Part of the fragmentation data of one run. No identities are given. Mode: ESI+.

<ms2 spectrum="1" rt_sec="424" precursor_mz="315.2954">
<mz>128.1038 145.9908 225.0432 228.2341 256.2633 257.2658 259.2095 277.2788 278.2819 297.2910 298.2929 299.2362 313.1732 313.2061</mz>
<rel>0.06 0.06 0.05 0.05 1.00 0.35 0.07 0.05 0.05 0.11 0.05 0.06 0.07 0.05</rel>
</ms2>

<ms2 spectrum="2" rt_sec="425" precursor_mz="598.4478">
<mz>124.1247 142.1078 178.0774 206.0006 228.1186 286.1472 289.1753 300.9010 343.1883 344.1969 384.2213 395.2331 429.3323 457.2033</mz>
<rel>0.21 0.20 0.19 0.23 0.19 0.22 0.16 0.20 1.00 0.21 0.26 0.21 0.18 0.25</rel>
</ms2>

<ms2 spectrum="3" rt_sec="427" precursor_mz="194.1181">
<mz>135.0411 138.0647 148.9765 194.1192</mz>
<rel>0.14 0.14 0.13 1.00</rel>
</ms2>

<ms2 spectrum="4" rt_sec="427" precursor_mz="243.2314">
<mz>85.1006 98.1009 103.0751 117.1034 201.9946 202.8067 202.9563 215.8862 223.2060 224.2513 227.1150 243.2294</mz>
<rel>0.13 0.18 0.09 0.19 0.06 0.09 0.13 0.07 0.19 0.17 0.06 1.00</rel>
</ms2>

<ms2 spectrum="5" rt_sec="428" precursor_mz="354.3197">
<mz>117.0737 131.0875 228.1150 231.2128 265.2536 285.1657 299.2690 310.3373 313.2810 331.3042 332.3033 338.3428 342.0070 354.3214</mz>
<rel>0.18 0.22 0.17 0.22 0.18 0.18 0.20 0.19 0.18 0.79 0.30 0.33 0.18 1.00</rel>
</ms2>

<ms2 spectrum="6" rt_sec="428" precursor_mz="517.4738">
<mz>95.0804 247.0651 353.2637 376.3186 378.3440 414.2664 429.1275 442.3696 444.3793 475.3470 481.3576 515.3555 515.4557 517.4749</mz>
<rel>0.04 0.04 0.06 0.05 0.09 0.06 0.04 0.09 0.14 0.05 0.06 0.06 0.60 1.00</rel>
</ms2>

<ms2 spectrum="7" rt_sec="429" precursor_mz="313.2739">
<mz>85.1001 145.9896 147.1131 169.9680 198.9136 257.2459 294.1967 295.3022 313.2701</mz>
<rel>0.15 0.21 0.07 0.14 0.13 0.11 0.06 0.09 1.00</rel>
</ms2>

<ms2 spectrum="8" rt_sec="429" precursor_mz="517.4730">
<mz>123.1190 165.1635 188.0252 189.0029 350.7537 393.2085 417.3843 442.3660 444.3823 445.3985 502.3192 515.3976 515.4623 517.4703</mz>
<rel>0.11 0.09 0.08 0.07 0.09 0.07 0.08 0.11 0.10 0.17 0.07 0.07 0.40 1.00</rel>
</ms2>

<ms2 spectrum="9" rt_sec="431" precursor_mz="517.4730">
<mz>123.0809 123.1199 153.0995 201.1094 217.1034 231.2217 265.2591 307.0779 442.3638 443.3812 444.3856 515.3532 515.4540 517.4741</mz>
<rel>0.08 0.27 0.09 0.12 0.09 0.08 0.08 0.11 0.08 0.09 0.23 0.09 0.82 1.00</rel>
</ms2>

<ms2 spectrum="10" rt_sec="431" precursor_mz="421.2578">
<mz>171.1393 172.1340 183.1182 282.2775 283.1574 304.2675 307.1592 317.2600 323.2056 338.2420 340.2153 385.3127 419.2433 421.2563</mz>
<rel>0.34 0.09 0.10 0.08 0.15 0.07 0.09 0.09 0.12 0.11 0.09 0.08 0.10 1.00</rel>
</ms2>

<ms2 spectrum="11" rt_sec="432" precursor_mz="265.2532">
<mz>107.0852 111.0813 125.1303 141.1306 149.1322 229.1926 247.2429 249.2626</mz>
<rel>0.77 0.40 0.83 0.66 0.31 0.31 1.00 0.40</rel>
</ms2>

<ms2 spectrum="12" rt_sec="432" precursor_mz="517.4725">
<mz>123.1190 220.1348 228.1380 237.2125 376.3147 378.3379 405.9785 429.2787 442.3692 444.3798 497.3816 515.3294 515.4553 517.4734</mz>
<rel>0.06 0.05 0.07 0.07 0.10 0.05 0.07 0.06 0.08 0.26 0.08 0.06 0.58 1.00</rel>
</ms2>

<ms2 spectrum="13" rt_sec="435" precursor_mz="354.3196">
<mz>143.1429 167.1757 216.1861 219.2106 242.9418 283.2656 295.2879 313.2925 314.3073 331.3053 332.2881 335.3107 349.3197 354.3186</mz>
<rel>0.17 0.13 0.14 0.12 0.13 0.19 0.12 0.20 0.15 1.00 0.15 0.14 0.17 0.91</rel>
</ms2>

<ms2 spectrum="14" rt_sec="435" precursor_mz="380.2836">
<mz>120.9949 139.0061 177.0563 181.1586 289.1767 307.1958 307.2778 308.1881 309.2048 360.2997 363.2526 364.2649 365.2607 380.2780</mz>
<rel>1.00 0.33 0.14 0.18 0.13 0.93 0.14 0.20 0.22 0.15 0.77 0.23 0.15 0.28</rel>
</ms2>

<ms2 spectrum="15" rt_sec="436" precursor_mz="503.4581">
<mz>123.1166 364.3179 365.3202 366.3480 403.3670 430.3701 431.3679 432.3790 433.4185 501.2888 501.3770 503.4567</mz>
<rel>0.09 0.05 0.02 0.02 0.02 0.24 0.07 0.05 0.02 0.03 0.41 1.00</rel>
</ms2>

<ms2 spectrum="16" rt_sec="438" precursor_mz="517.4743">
<mz>109.0993 123.1148 172.1114 236.1642 241.0462 360.3277 378.3317 426.3766 444.3828 445.3822 515.3787 515.4517 515.5402 517.4715</mz>
<rel>0.02 0.04 0.02 0.03 0.02 0.02 0.02 0.02 0.15 0.07 0.02 0.09 0.02 1.00</rel>
</ms2>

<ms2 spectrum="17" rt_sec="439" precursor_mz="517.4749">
<mz>123.1146 140.0735 263.1718 374.1606 376.3180 377.3212 378.3341 442.3652 444.3847 445.3899 446.3944 484.5047 515.4557 517.4707</mz>
<rel>0.08 0.01 0.01 0.01 0.02 0.02 0.02 0.01 0.06 0.06 0.01 0.01 0.12 1.00</rel>
</ms2>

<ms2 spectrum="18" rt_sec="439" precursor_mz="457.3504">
<mz>109.9691 150.0680 151.0744 151.1088 165.0951 184.0791 215.1788 221.1464 259.1158 379.2843 391.2841 444.3157 455.3062 457.3515</mz>
<rel>0.06 0.08 0.06 0.06 0.08 0.08 0.09 0.07 0.09 0.09 0.07 0.12 0.10 1.00</rel>
</ms2>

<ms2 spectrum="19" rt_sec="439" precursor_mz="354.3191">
<mz>99.0625 101.0413 114.1391 139.1463 150.0998 169.0037 175.1547 195.1739 205.1988 313.2946 331.3048 332.3113 339.2879 354.3184</mz>
<rel>0.18 0.38 0.16 0.16 0.15 0.17 0.21 0.19 0.14 0.14 0.78 0.15 0.21 1.00</rel>
</ms2>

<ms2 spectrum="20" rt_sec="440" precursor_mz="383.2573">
<mz>125.0230 168.1229 172.1146 218.0515 285.2616 300.2647 311.2653 313.1729 341.2457 361.8816 381.2375 381.2563 381.3209 383.2599</mz>
<rel>0.12 0.16 0.08 0.11 0.08 0.10 0.11 0.09 0.09 0.09 0.13 0.15 0.19 1.00</rel>
</ms2>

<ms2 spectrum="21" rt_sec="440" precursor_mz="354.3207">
<mz>111.1190 136.9825 153.1455 189.1128 228.1255 245.2655 257.2213 313.2834 319.3018 331.3025 332.3054 333.3106 336.2509 354.3195</mz>
<rel>0.14 0.14 0.15 0.13 0.14 0.12 0.11 0.33 0.11 0.80 0.17 0.13 0.13 1.00</rel>
</ms2>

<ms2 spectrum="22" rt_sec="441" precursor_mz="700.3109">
<mz>115.1113 144.0673 370.3095 399.4203 400.2139 420.3702 427.2798 441.2625 535.0695 637.2825 659.2881 660.2899 698.1752 700.3204</mz>
<rel>0.10 0.09 0.08 0.09 0.15 0.08 0.08 0.08 0.08 0.09 1.00 0.32 0.10 0.20</rel>
</ms2>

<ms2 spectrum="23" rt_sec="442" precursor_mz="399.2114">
<mz>111.1175 154.1637 184.0770 215.0651 276.2732 353.8167 371.3175 379.3129 392.8396 397.2517 397.2972 397.3315 397.3915 399.2096</mz>
<rel>0.05 0.02 0.05 0.02 0.03 0.02 0.03 0.02 0.03 0.02 0.03 0.03 0.03 1.00</rel>
</ms2>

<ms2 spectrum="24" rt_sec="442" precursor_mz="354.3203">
<mz>99.0602 101.0430 109.0631 113.0798 167.0667 245.2519 265.2456 291.2986 295.2812 313.2889 314.2878 331.3043 332.3060 339.2362</mz>
<rel>0.18 0.22 0.16 0.22 0.19 0.22 0.17 0.19 0.15 0.26 0.29 1.00 0.39 0.20</rel>
</ms2>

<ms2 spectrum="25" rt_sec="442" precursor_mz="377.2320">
<mz>107.0846 156.1386 157.1433 163.0856 167.1689 184.9906 291.0534 332.3061 336.2585 339.2601 375.1902 375.2786 375.3054 377.2308</mz>
<rel>0.11 1.00 0.27 0.14 0.13 0.13 0.10 0.12 0.17 0.12 0.11 0.09 0.14 0.42</rel>
</ms2>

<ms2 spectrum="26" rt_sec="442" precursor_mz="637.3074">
<mz>178.9507 179.9948 189.1100 255.2769 279.2077 337.0308 381.2520 393.0862 410.2274 462.3019 479.1925 524.7429 581.2437 637.3043</mz>
<rel>0.13 0.10 0.12 0.10 0.09 0.19 0.12 0.14 0.10 0.11 0.10 0.11 0.14 1.00</rel>
</ms2>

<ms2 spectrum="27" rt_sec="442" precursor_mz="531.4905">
<mz>163.9108 164.9833 262.2091 263.2123 296.2351 315.1699 331.1889 364.3543 374.3507 392.3464 423.3066 458.4034 529.4296 531.4892</mz>
<rel>0.06 0.06 0.06 0.07 0.07 0.07 0.06 0.05 0.07 0.14 0.07 0.18 0.06 1.00</rel>
</ms2>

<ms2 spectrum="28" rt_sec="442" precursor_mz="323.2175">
<mz>83.0880 124.1204 146.0977 155.0678 208.0955 213.2098 232.8681 275.2325 287.2646 303.8661 321.2374 321.2759 321.3121 323.2220</mz>
<rel>0.17 0.19 0.12 0.13 0.12 0.14 0.12 0.15 0.13 0.12 0.37 0.13 0.16 1.00</rel>
</ms2>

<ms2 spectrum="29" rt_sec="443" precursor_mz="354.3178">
<mz>99.0606 111.0600 127.1473 145.9898 151.0830 230.8175 245.2259 275.1771 280.2104 313.2880 331.2535 331.3012 352.2798 354.3186</mz>
<rel>0.21 0.12 0.13 0.11 0.12 0.12 0.13 0.13 0.13 0.22 0.18 0.98 0.17 1.00</rel>
</ms2>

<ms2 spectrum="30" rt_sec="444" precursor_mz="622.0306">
<mz>97.1029 223.2091 225.9264 227.9608 247.9990 269.9326 321.2427 331.9409 353.9741 393.9759 455.9860 540.0057 604.4250 622.0299</mz>
<rel>0.07 0.09 0.07 0.07 0.08 0.07 0.11 0.07 0.06 0.10 0.07 0.13 0.07 1.00</rel>
</ms2>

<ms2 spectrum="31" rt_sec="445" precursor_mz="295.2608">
<mz>82.0719 83.0848 99.0831 105.0676 111.0404 185.1361 211.2027 222.1229 235.2417 260.2460 261.2193 295.2584</mz>
<rel>0.21 0.15 0.18 0.19 0.10 0.12 0.23 0.13 0.11 0.20 0.16 1.00</rel>
</ms2>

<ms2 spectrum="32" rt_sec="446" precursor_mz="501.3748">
<mz>117.9616 163.0714 166.1644 178.0836 207.1008 239.1306 282.1262 283.1491 315.1831 393.2916 394.3009 469.3357 470.3521 475.3980</mz>
<rel>0.16 0.58 0.15 0.14 0.15 0.39 0.18 0.22 0.13 1.00 0.15 0.28 0.26 0.15</rel>
</ms2>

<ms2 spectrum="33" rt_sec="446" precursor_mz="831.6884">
<mz>184.0735 185.0726 829.6824 831.6891</mz>
<rel>1.00 0.04 0.07 0.34</rel>
</ms2>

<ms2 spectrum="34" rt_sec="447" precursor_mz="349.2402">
<mz>102.9863 120.9928 122.0591 139.0071 185.0550 251.2311 253.2162 290.1837 307.1602 307.1983 309.2071 331.1816 333.2657 347.2977</mz>
<rel>0.30 1.00 0.12 0.25 0.14 0.24 0.21 0.10 0.13 0.22 0.19 0.21 0.14 0.18</rel>
</ms2>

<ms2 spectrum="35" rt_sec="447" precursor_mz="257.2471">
<mz>83.0843 103.0737 116.9685 122.1000 214.0957 216.1491 218.1283 233.8934 238.1903 257.2448</mz>
<rel>0.17 0.10 0.15 0.15 0.13 0.12 0.15 0.12 0.07 1.00</rel>
</ms2>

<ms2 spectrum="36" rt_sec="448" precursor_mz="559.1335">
<mz>224.0692 258.1053 287.0033 299.0702 300.0651 301.0650 329.9734 355.0720 357.0607 358.0630 372.0993 373.0942 374.1138 559.1284</mz>
<rel>0.06 0.03 0.02 0.03 0.03 0.03 0.03 0.03 0.05 0.05 0.05 0.08 0.05 1.00</rel>
</ms2>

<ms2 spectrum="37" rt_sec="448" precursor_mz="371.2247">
<mz>149.0431 181.0935 267.0031 267.9933 269.9823 281.0505 285.0095 287.0120 299.0594 355.0692 355.1302 356.0800 357.0805 371.2223</mz>
<rel>0.10 0.12 0.44 0.15 0.11 0.15 0.24 0.16 0.13 1.00 0.12 0.30 0.21 0.39</rel>
</ms2>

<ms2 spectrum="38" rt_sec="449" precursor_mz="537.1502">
<mz>207.0338 223.0624 224.0646 281.0539 282.0524 285.0101 303.0226 355.0735 356.0710 357.0689 371.1029 372.1023 373.1072 535.3713</mz>
<rel>0.15 0.57 0.19 0.10 0.08 0.17 0.08 0.45 0.28 0.11 1.00 0.15 0.16 0.08</rel>
</ms2>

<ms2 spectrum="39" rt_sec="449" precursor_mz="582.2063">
<mz>225.0830 226.9808 277.1724 282.1443 297.1982 299.0651 311.0902 341.1411 355.0790 371.1008 443.2728 471.2848 579.3408 582.2100</mz>
<rel>0.63 0.88 0.64 1.00 0.80 0.71 0.65 0.96 0.79 0.60 0.62 0.95 0.71 0.77</rel>
</ms2>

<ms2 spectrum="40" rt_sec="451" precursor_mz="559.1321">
<mz>213.1708 217.1582 283.1573 301.2099 302.2119 342.2409 475.3372 497.2914 537.2233 540.4232 557.3208 559.1356</mz>
<rel>0.05 0.05 0.04 1.00 0.16 0.06 0.04 0.05 0.05 0.04 0.10 0.07</rel>
</ms2>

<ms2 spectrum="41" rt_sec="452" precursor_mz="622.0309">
<mz>162.0605 220.0471 289.9334 290.9317 291.9354 351.9767 393.9716 411.9832 413.9753 475.9969 540.0028 604.3449 605.3489 622.0262</mz>
<rel>0.02 0.02 0.04 0.03 0.03 0.02 0.05 0.02 0.03 0.04 0.05 0.11 0.05 1.00</rel>
</ms2>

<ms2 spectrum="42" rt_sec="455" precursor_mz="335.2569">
<mz>83.0836 95.0841 105.0718 136.1140 152.0402 163.1451 210.0768 280.2108 299.2868 317.2837 319.3004 331.2079 333.2313</mz>
<rel>0.72 0.85 0.47 0.52 0.31 1.00 0.49 0.46 0.44 0.61 0.31 0.30 0.44</rel>
</ms2>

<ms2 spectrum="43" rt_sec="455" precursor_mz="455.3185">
<mz>84.0755 84.0857 168.0449 215.1077 216.1068 235.1991 263.1976 307.3023 329.1577 393.3302 444.3101 453.2505 453.3014 455.3199</mz>
<rel>0.03 0.02 0.02 0.12 0.04 0.02 0.03 0.02 0.02 0.02 0.03 0.03 0.03 1.00</rel>
</ms2>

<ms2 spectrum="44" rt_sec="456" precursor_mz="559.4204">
<mz>141.0902 198.9778 199.0110 228.0836 307.1199 419.3425 497.2714 501.4374 519.2369 519.2686 544.1071 557.3402 557.5174 559.4172</mz>
<rel>0.06 0.05 0.05 0.06 0.07 0.06 0.07 0.06 0.05 0.06 0.05 0.09 0.05 1.00</rel>
</ms2>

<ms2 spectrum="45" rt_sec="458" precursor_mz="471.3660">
<mz>121.0096 173.1170 192.0874 195.1285 201.1084 212.0367 250.0661 307.1123 362.1842 363.1709 419.2332 439.3417 469.3265 471.3629</mz>
<rel>0.04 0.11 0.04 0.04 0.04 0.04 0.05 0.04 0.07 0.09 0.06 0.05 0.06 1.00</rel>
</ms2>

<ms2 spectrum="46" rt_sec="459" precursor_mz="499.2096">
<mz>187.0219 227.0410 288.0148 304.0101 305.0122 306.0088 313.0096 331.0213 472.2006 497.2762</mz>
<rel>0.14 0.08 0.15 1.00 0.15 0.07 0.10 0.14 0.17 0.06</rel>
</ms2>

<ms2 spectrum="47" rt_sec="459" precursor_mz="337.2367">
<mz>100.1098 108.0707 123.0420 165.1630 175.1372 195.0720 252.1849 261.2554 277.8561 295.2037 335.2545 335.2921 337.2340</mz>
<rel>0.11 0.07 0.08 0.08 0.03 0.10 0.06 0.07 0.06 0.03 0.11 0.06 1.00</rel>
</ms2>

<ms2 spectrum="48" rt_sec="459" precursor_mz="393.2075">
<mz>82.9496 116.0362 172.1147 173.1158 204.0869 205.0934 207.0964 264.0466 391.2827</mz>
<rel>0.05 0.04 1.00 0.18 0.19 0.04 0.07 0.06 0.05</rel>
</ms2>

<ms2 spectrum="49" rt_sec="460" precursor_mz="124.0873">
<mz>123.0968 124.0385 124.0878 124.1241</mz>
<rel>0.14 0.27 1.00 0.12</rel>
</ms2>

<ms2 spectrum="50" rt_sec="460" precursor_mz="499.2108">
<mz>159.1129 226.0374 258.0050 259.1328 288.0173 304.0098 305.0114 306.0106 313.0098 331.0218 385.2748 457.1222 472.2013 497.2779</mz>
<rel>0.09 0.09 0.11 0.10 0.16 1.00 0.07 0.12 0.08 0.14 0.08 0.09 0.13 0.10</rel>
</ms2>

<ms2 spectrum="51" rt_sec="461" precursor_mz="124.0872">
<mz>123.0873 124.0851</mz>
<rel>0.10 1.00</rel>
</ms2>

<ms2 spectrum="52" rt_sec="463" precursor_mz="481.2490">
<mz>127.1172 171.0981 197.0652 201.1747 213.1443 232.2156 403.0889 415.3042 439.2763 452.2076 461.1730 479.2833 479.3583 481.2494</mz>
<rel>0.22 0.19 0.17 0.28 0.18 0.19 0.17 0.20 0.25 0.29 0.19 0.26 0.72 1.00</rel>
</ms2>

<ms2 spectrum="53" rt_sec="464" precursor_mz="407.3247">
<mz>85.0313 173.0505 184.0728 185.0108 229.1194 240.1245 249.1808 264.2712 304.2469 327.1822 347.2943 369.2114 405.2999 407.3292</mz>
<rel>0.12 0.12 1.00 0.10 0.11 0.15 0.10 0.58 0.10 0.11 0.20 0.11 0.20 0.44</rel>
</ms2>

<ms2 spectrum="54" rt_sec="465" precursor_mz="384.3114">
<mz>97.1115 99.0803 109.1005 111.0818 113.0476 121.0999 249.1543 249.1884 265.2118 296.2251 297.2249 338.3432 339.3484 382.3051</mz>
<rel>0.23 0.29 0.64 0.19 0.20 0.18 0.15 0.28 0.18 0.58 0.15 0.28 0.26 1.00</rel>
</ms2>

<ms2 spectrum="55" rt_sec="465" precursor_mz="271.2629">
<mz>101.0556 146.9716 153.1311 157.1241 158.9577 160.9119 160.9776 189.9748 191.9780 226.1205 230.1364 267.2664 271.2607</mz>
<rel>0.21 0.23 0.19 0.15 0.09 0.21 0.20 0.20 0.19 0.18 0.18 0.14 1.00</rel>
</ms2>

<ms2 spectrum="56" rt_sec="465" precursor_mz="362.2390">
<mz>185.0577 186.0584 203.0703 243.0996 244.1058 268.2708 273.1465 274.1524 286.2826 342.3112 343.3059 362.2424</mz>
<rel>0.84 0.14 0.06 0.30 0.04 0.06 1.00 0.20 0.06 0.09 0.05 0.04</rel>
</ms2>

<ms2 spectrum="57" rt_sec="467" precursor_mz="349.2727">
<mz>95.0831 161.1353 233.0152 291.2245 302.2099 310.3068 328.9728 330.2754 333.2815 333.3172 347.2559 347.2891 347.3430 349.2722</mz>
<rel>0.19 0.24 0.27 0.25 0.21 0.14 0.25 0.15 0.19 0.24 0.33 0.13 0.18 1.00</rel>
</ms2>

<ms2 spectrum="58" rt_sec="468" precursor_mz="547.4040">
<mz>123.1156 165.1643 255.1931 287.1656 406.3618 472.4116 473.4172 529.3893 530.3921 545.3873 545.5048 547.4025</mz>
<rel>0.16 0.06 0.05 0.06 0.04 0.16 0.05 0.35 0.09 0.12 1.00 0.09</rel>
</ms2>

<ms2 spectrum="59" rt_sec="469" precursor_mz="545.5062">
<mz>109.0995 123.1154 124.1204 165.1661 256.2018 406.3713 472.4124 473.4208 474.4225 529.3889 529.4839 530.3874 543.4887 545.5024</mz>
<rel>0.02 0.10 0.04 0.02 0.02 0.04 0.16 0.03 0.03 0.14 0.02 0.03 0.05 1.00</rel>
</ms2>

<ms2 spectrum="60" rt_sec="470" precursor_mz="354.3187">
<mz>113.0766 126.0685 135.1073 147.0780 154.1026 160.1213 249.1864 313.2819 317.2782 331.3062 332.3036 333.8441 337.3171 354.3239</mz>
<rel>0.17 0.17 0.19 0.19 0.17 0.20 0.35 0.41 0.20 0.97 0.25 0.18 0.18 1.00</rel>
</ms2>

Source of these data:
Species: Homo sapiens
Mass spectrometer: maXis
Study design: Saliva from children with severe dental caries and caries-free children was profiled by untargeted LC-MS/MS to check whether small-molecule profiles differ with oral health status. The results were compared with biosynthetic gene clusters predicted from oral metagenomes.
Preparation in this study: Saliva extracted with methanol-water (4:1); reverse-phase C18 LC-MS/MS, positive electrospray ionisation, maXis QTOF; features processed with MZmine2 and GNPS.
This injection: extract: methanol-water (4:1); clinical group: severe dental caries; dentition stage: Mixed; material: saliva; method: C18 reverse phase, ESI positive, maXis
Project: Children Saliva
